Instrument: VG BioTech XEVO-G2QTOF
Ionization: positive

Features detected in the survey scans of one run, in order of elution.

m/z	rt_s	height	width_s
606.278	287	1.2e2	1
170.086	287	2.1e2	4
141.091	287	2.0e2	4
625.207	287	1.7e2	3
89.505	287	1.5e2	3
489.294	289	1.7e2	4
472.283	289	1.6e2	3
253.146	289	1.4e2	3
624.279	289	2.9e2	3
125.095	289	2.4e2	3
123.080	289	1.6e2	4
425.270	289	1.2e2	3
308.091	289	1.2e2	2
423.298	290	1.6e2	2
610.292	290	1.4e2	6
143.108	290	1.4e2	9
606.290	290	3.0e2	2
551.230	290	1.9e2	1
199.990	290	1.7e2	6
327.237	290	1.3e2	2
987.482	290	1.1e2	2
171.992	290	1.7e2	2
191.142	290	3.6e2	4
569.248	290	3.1e2	1
147.932	290	1.3e2	5
495.156	290	1.2e2	1
457.206	290	2.4e2	1
607.283	290	1.9e2	1
133.101	290	1.7e2	5
154.990	290	1.6e2	7
171.148	290	1.5e2	1
533.226	290	1.4e2	6
102.034	290	1.4e2	2
245.111	291	2.3e2	2
182.983	291	2.0e2	8
421.191	291	1.6e2	1
245.116	291	2.1e2	4
151.095	291	1.8e2	1
213.149	291	2.6e2	3
603.350	291	1.8e2	2
423.290	291	1.8e2	5
119.085	292	3.3e2	4
125.096	292	1.9e2	5
423.207	292	1.5e2	4
593.310	292	1.3e2	4
610.314	292	1.3e2	3
309.225	292	1.1e2	5
249.088	292	1.6e2	3
481.200	292	1.4e2	4
441.217	293	1.1e2	5
606.280	294	1.5e2	5
173.153	294	2.1e2	3
428.214	294	1.2e2	3
485.269	295	1.7e2	3
127.041	295	1.1e2	3
287.056	295	1.4e2	2
99.081	295	1.2e2	8
592.285	295	1.9e2	2
255.172	295	1.2e2	1
157.158	296	2.1e2	2
567.225	296	1.9e2	2
565.208	296	1.9e2	5
603.354	296	1.6e2	3
470.264	296	1.3e2	1
202.954	296	1.2e2	2
459.299	296	2.2e2	1
549.219	296	1.9e2	2
149.930	296	1.2e2	2
209.153	296	1.2e2	6
469.274	296	1.2e2	2
89.505	296	1.1e2	1
182.982	296	2.4e2	4
163.039	296	1.9e2	3
506.198	296	1.2e2	4
154.994	296	1.2e2	1
170.087	296	1.1e2	1
547.198	296	2.6e2	1
469.265	296	1.7e2	1
139.986	296	1.4e2	4
507.207	296	1.2e2	2
839.338	297	2.1e2	2
155.103	297	1.2e2	4
130.964	297	2.2e2	5
636.304	297	2.7e2	4
157.161	297	1.6e2	2
309.209	299	2.6e2	3
127.038	299	2.0e2	7
123.078	299	1.8e2	4
346.248	299	1.3e2	5
813.339	299	1.3e2	3
299.238	299	1.3e2	5
459.314	299	3.5e2	5
792.328	299	3.3e2	4
576.298	299	2.7e2	3
195.142	299	1.5e2	5
187.060	300	3.0e2	4
425.271	300	2.7e2	3
646.377	300	1.8e2	1
128.953	300	1.6e2	6
437.265	300	3.2e2	3
509.183	300	1.8e2	4
455.282	300	2.1e2	3
881.399	300	2.0e2	3
645.367	300	1.9e2	2
567.228	301	2.2e2	3
199.988	301	1.2e2	8
409.271	301	2.3e2	3
453.265	301	1.8e2	4
90.505	301	1.2e2	3
171.148	302	2.5e2	2
825.432	302	2.1e2	2
735.322	302	1.4e2	2
153.126	302	1.8e2	3
328.239	302	1.4e2	2
609.289	302	2.2e2	1
755.319	302	1.9e2	4
211.167	302	1.2e2	1
405.280	302	2.4e2	2
665.316	302	2.2e2	2
665.308	302	2.0e2	2
309.217	302	1.4e2	2
113.016	302	1.2e2	3
169.975	303	2.8e2	1
590.278	303	2.5e2	1
438.200	303	1.4e2	2
130.009	303	1.3e2	2
186.955	303	3.0e2	4
647.300	303	2.0e2	2
139.989	303	1.7e2	1
223.989	303	1.4e2	3
158.003	303	1.1e2	6
309.209	303	2.2e2	1
125.094	303	2.2e2	4
149.928	303	1.2e2	3
224.164	303	1.9e2	5
188.955	303	1.7e2	1
666.312	303	1.3e2	1
154.990	303	2.4e2	2
123.081	303	2.1e2	2
130.970	303	1.6e2	1
181.121	303	1.3e2	1
202.952	304	1.3e2	2
404.190	304	1.3e2	1
794.354	304	3.8e2	3
186.958	304	2.5e2	2
737.328	304	1.9e2	1
163.039	304	1.6e2	2
592.290	304	2.3e2	1
171.146	304	2.1e2	2
139.110	304	1.2e2	3
102.032	304	1.1e2	4
608.308	304	1.2e2	1
130.965	304	2.5e2	4
199.985	304	2.1e2	2
553.237	304	1.4e2	1
130.050	304	1.2e2	4
125.098	304	1.2e2	3
169.083	305	3.7e2	2
435.253	305	2.0e2	3
171.997	305	1.3e2	1
370.662	305	1.2e2	2
567.224	305	2.5e2	2
171.151	305	1.1e2	1
169.091	306	3.6e2	2
130.967	306	2.8e2	3
608.295	306	1.7e2	1
181.120	306	1.3e2	1
224.160	306	1.3e2	2
569.242	306	1.2e2	3
534.228	306	3.0e2	1
381.140	306	1.4e2	1
417.243	306	1.1e2	2
184.985	306	2.0e2	6
195.991	306	1.7e2	2
267.166	306	1.2e2	1
237.128	307	2.2e2	1
209.157	307	1.7e2	1
169.982	307	1.7e2	1
469.270	307	1.3e2	1
157.158	307	1.2e2	1
155.107	307	1.7e2	0
293.214	307	1.5e2	1
195.142	307	1.3e2	4
211.133	307	1.2e2	2
130.050	307	1.1e2	3
163.040	308	1.4e2	2
209.152	308	1.1e2	3
141.984	308	1.1e2	3
424.289	308	1.2e2	1
181.122	308	1.3e2	2
188.954	308	1.3e2	3
459.315	308	1.2e2	3
331.208	308	1.2e2	3
110.020	308	3.6e2	8
678.289	308	1.6e2	2
171.996	310	2.0e2	3
345.298	310	1.5e2	3
576.303	310	1.4e2	1
130.008	310	1.3e2	1
202.950	310	1.2e2	4
